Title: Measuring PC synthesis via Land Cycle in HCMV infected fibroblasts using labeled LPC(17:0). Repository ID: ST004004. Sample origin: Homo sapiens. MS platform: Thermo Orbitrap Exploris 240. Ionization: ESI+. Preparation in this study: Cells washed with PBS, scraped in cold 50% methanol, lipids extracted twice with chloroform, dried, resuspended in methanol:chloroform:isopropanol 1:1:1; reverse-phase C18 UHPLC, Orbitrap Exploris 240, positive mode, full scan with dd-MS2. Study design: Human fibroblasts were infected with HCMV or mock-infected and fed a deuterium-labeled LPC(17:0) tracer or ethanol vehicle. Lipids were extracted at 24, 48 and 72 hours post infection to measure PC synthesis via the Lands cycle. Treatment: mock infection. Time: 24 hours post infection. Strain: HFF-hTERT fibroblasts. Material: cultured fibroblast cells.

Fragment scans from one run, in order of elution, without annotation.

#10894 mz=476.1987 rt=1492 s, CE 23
202.0656:100 151.0788:52 92.9934:50 58.0798:48 155.0181:47 72.9766:47

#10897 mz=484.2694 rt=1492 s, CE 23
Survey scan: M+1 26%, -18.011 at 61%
484.2747:100 228.9679:70 322.7108:53 218.0085:53 195.9220:51 119.1622:45 171.1100:45

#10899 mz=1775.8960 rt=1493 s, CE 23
228.9596:100 228.9757:46 866.9601:32 240.2146:31 624.6663:29 934.9309:27 186.8873:27 1196.4615:27 588.8687:25 582.6235:25 808.8882:24 325.1462:24 323.7322:22 302.3837:22

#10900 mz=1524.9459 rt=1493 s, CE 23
202.0774:100 228.9663:23 491.2733:19 1274.7994:19 177.3771:18 150.2248:18 570.2427:17 892.5819:17 898.2108:16

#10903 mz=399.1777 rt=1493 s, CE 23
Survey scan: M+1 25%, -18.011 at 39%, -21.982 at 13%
399.1777:100 202.0781:10 228.9673:4 74.9618:3 346.8759:3 88.9784:2 351.2594:2 203.0818:2 56.0197:2 312.0701:2 126.0259:2 350.9790:2

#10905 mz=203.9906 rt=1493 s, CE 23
203.9908:100 202.0777:76 88.9784:24 63.0698:18 73.9103:15 74.0969:14

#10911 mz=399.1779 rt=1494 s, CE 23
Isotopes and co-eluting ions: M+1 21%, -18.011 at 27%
202.0776:100 228.9682:27 116.8821:18 104.8782:18 177.1487:18 389.2373:18 203.0810:17 188.1637:16

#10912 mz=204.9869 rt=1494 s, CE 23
204.9870:100 202.0778:66 88.9783:19 203.0815:16 150.0284:12 56.9227:11

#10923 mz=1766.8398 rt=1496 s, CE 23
228.9702:100 587.1379:83 867.2214:79 271.2715:76 610.4736:75 657.7526:74 614.4506:72 1337.9409:71 1474.5337:71 728.6906:69 207.8365:65 269.1233:63

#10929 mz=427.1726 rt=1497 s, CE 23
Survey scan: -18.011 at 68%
427.1729:100 228.9704:25 228.9587:22 151.1596:19 96.0913:18 86.9646:15

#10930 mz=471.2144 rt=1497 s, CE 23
471.2122:100 88.9780:23 404.2896:21 228.9628:21 51.9418:20 68.0948:19 283.1327:18

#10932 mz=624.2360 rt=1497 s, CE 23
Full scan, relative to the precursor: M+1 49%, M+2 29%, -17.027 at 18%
476.4147:100 510.2250:85 471.7655:82 434.5107:76 66.9137:74

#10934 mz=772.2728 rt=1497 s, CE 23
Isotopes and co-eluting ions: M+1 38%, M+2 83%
228.9718:100 228.9557:34 202.0657:32 80.9479:18 633.8800:17 85.0546:16 239.0944:16 90.0934:16 287.0016:16

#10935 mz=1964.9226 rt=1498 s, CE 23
228.9647:100 1810.8168:65 1064.7827:58 1445.1670:57 753.8406:55 304.0741:52 194.9394:52 202.0359:45

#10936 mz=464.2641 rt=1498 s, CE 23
195.1463:100 118.7480:98 315.1039:90 371.0150:89 51.3515:85 174.3986:80

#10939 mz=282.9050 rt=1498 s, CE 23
228.9622:100 166.9429:46 149.0206:45 57.0023:43 186.8565:43 94.0332:42 50.9091:41 51.0095:38

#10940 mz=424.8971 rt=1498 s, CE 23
228.9676:100 76.9709:67 223.8045:57 394.3338:56

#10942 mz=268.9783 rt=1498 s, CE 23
246.4557:100 94.4629:95 206.5019:90 132.3439:88 53.9849:88 90.4646:87 99.3601:83 91.1969:83 86.7591:83 116.7276:83

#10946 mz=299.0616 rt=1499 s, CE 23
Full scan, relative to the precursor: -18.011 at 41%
228.9586:100 299.0615:94 137.8268:67 72.9025:60

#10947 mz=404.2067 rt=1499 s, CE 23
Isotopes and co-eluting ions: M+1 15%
228.9659:100 202.0657:25 103.8847:17 245.1974:17 88.8846:15 315.7894:15 381.1224:13

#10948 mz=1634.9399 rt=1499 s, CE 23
817.7239:100 890.5585:95 568.6213:92 317.4060:92 515.7660:90 178.5504:90 976.0271:88 332.9157:82

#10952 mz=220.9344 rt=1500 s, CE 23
90.9767:100 198.2193:30 92.1231:28 167.9104:27

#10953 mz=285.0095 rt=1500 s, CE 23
228.9607:100 228.9758:42 202.0656:37 150.1456:26 65.0234:23 136.9429:23 179.0252:23 94.1113:22

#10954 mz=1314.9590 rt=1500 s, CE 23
202.0889:100 190.0667:71 1062.7026:58 226.0033:57 607.4872:56

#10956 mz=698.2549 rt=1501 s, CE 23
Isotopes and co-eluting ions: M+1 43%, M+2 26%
228.9668:100 162.0450:77 190.8380:74 220.0356:70 512.2446:68 670.9380:67 221.0842:67 384.0250:63

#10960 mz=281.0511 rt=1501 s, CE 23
281.0509:100 202.0655:52 74.8960:30 274.3204:29 153.0159:28 103.8596:28 203.8165:27 216.9553:26 95.9495:23

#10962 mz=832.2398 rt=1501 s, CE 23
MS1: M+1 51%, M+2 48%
355.0703:100 299.0629:24 359.0290:18 202.0889:15 228.9676:12 239.0952:11 281.0524:10 341.0162:9 429.0872:9 221.0849:9 480.0611:9 95.8787:8 415.0398:8 90.1187:7

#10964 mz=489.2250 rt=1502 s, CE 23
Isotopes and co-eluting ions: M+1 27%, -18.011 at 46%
489.2249:100 228.9611:8 406.0993:7 174.8753:6

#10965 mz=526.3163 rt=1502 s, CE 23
228.9673:100 372.4805:45 127.1118:45 65.5842:43 241.3788:43 102.1729:41 58.6416:39 71.7351:38 83.8584:38 102.9363:37

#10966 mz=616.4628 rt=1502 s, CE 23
361.2568:100 386.7266:96 432.3483:96 500.5833:81 490.8483:80 489.1812:79 381.9189:77 402.3911:77 449.5159:77 353.9501:76

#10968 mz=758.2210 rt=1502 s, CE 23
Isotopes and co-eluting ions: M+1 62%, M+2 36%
299.0616:100 429.0889:63 503.1069:52 355.0695:42 281.0511:39 415.0359:37 359.0278:36 239.0953:19 225.0437:18 221.0845:17 341.0192:11 202.0889:10 167.0555:10 295.1032:9

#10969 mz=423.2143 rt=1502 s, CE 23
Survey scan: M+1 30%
423.2141:100 202.0891:11 228.9675:9 159.9610:6 62.8876:6 268.9327:6 70.0673:6

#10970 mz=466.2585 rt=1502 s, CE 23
228.9679:100 202.0890:87 101.0207:55 425.7387:49 357.4253:48 178.9611:46 197.9125:46 153.9589:44 109.9105:44

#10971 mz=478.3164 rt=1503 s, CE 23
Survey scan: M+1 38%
228.9670:100 84.3532:56 234.1908:51 57.7701:49 269.5399:47

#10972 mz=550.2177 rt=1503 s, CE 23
378.6994:100 203.9006:91 90.1145:91 370.3681:90 193.1704:89 109.0172:83

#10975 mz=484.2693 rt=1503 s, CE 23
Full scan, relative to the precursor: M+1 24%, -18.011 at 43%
484.2751:100 202.0890:66 264.5860:40 133.4389:37 277.5237:32 89.7016:32 132.2811:31 60.6164:31 88.8900:31

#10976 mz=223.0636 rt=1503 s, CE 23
223.0636:100 56.9409:18

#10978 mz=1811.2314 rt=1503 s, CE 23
458.8449:100 1664.1864:95 228.9632:79 232.5386:76 199.6927:70 206.7403:70

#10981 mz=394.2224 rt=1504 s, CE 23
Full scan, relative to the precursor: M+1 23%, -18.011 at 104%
202.0889:100 360.7636:60 114.1025:52

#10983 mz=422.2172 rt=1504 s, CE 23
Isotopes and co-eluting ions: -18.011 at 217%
228.9669:100 100.5094:80 92.7337:79 151.6560:75 102.7180:69 196.5518:68 130.4245:65 118.0795:62 186.7028:62 129.7211:61 132.0249:60 162.5222:59 65.7495:59 104.6837:58

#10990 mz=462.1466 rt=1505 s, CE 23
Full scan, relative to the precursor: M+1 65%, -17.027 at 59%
202.0890:100 217.2000:60 250.9326:55 374.0142:55 145.0089:55 372.3830:55 388.4627:54

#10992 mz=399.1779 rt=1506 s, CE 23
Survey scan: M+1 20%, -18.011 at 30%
399.1776:100 228.9668:3 87.9901:2 68.8915:2 326.7594:2 67.9250:2

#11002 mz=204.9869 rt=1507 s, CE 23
204.9868:100 88.9783:19 169.1940:13

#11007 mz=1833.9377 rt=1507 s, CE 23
228.9699:100 1254.7634:96 319.0734:85 451.9816:83 590.6650:76 168.4456:73 218.2482:72 370.7522:71

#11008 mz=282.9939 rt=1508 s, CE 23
202.0890:100 248.7113:64 169.7559:58 172.8616:54 189.3748:50 54.8998:50 106.7079:48

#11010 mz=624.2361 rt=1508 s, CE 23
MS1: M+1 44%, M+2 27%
527.4692:100 446.9814:93 489.8058:84

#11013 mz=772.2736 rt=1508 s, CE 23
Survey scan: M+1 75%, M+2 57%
228.9707:100 228.9556:34 107.9671:18 150.1462:18

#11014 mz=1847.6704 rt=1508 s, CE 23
202.0775:100 1817.6824:25 1216.4679:24 248.2368:23 155.8075:23 1394.8130:23 1602.0416:22 711.4378:21 281.5268:20 375.6613:20 336.2408:20 209.6418:19 158.6759:18

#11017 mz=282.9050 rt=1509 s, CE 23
202.0776:100 228.9655:30 121.9648:17 203.0830:16 88.9782:15 73.1079:14 118.9064:14 179.1743:14

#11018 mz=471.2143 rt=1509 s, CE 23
471.2149:100 202.0782:89 228.9636:24 88.9783:18 312.8200:16 362.7306:16 212.0393:15 226.8129:15 390.0266:14 131.0539:13

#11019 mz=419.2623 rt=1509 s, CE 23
228.9618:100 202.0773:72 53.9277:17 128.9951:16 360.0164:15

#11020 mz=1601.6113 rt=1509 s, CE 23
202.0783:100 988.9581:37 458.3872:32 577.8793:30 1303.8267:30 179.8275:29 1065.5138:27 500.3047:27 624.8862:27 158.6507:27 192.7473:26 376.7826:25

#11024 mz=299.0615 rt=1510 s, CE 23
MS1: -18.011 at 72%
202.0775:100 299.0624:38 225.1275:36 228.9694:25 71.8894:18 201.9665:17 151.1550:16

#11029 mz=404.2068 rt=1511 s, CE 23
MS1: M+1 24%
202.0777:100 228.9638:29 331.4088:22 169.0482:21 62.9504:20 61.9102:19 55.8938:19 55.9398:19 54.0696:17

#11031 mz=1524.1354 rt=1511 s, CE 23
202.0781:100 228.9601:51 228.9731:38 1015.9913:25 170.4151:22 1013.7577:21 440.0333:21

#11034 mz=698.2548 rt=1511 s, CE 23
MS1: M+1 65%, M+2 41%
228.9604:100 369.1219:95 239.0948:84 253.1294:82 110.9662:81 207.2142:75 240.1458:73 452.2798:73 514.3965:68 300.0004:67 217.1431:67

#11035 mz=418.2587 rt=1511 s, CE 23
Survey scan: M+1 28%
228.9630:100 88.9783:86 351.1771:72 309.3172:72 296.2544:71 257.0655:70 142.8356:69

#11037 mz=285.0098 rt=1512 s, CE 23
202.0658:100 228.9620:78 141.8201:64 253.0158:60 156.0289:58 52.9456:55 88.0838:54 244.2897:54 110.0272:53

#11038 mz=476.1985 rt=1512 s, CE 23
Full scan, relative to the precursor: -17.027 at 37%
202.0658:100 454.1167:63 174.1738:60 335.1377:60 268.0793:56 82.0832:54 58.9896:50

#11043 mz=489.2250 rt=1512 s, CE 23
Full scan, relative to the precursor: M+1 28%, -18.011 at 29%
489.2249:100 247.7618:6 228.9589:5 131.9965:5 73.0709:5 307.2501:5 62.9254:4 176.1064:4 125.1188:4
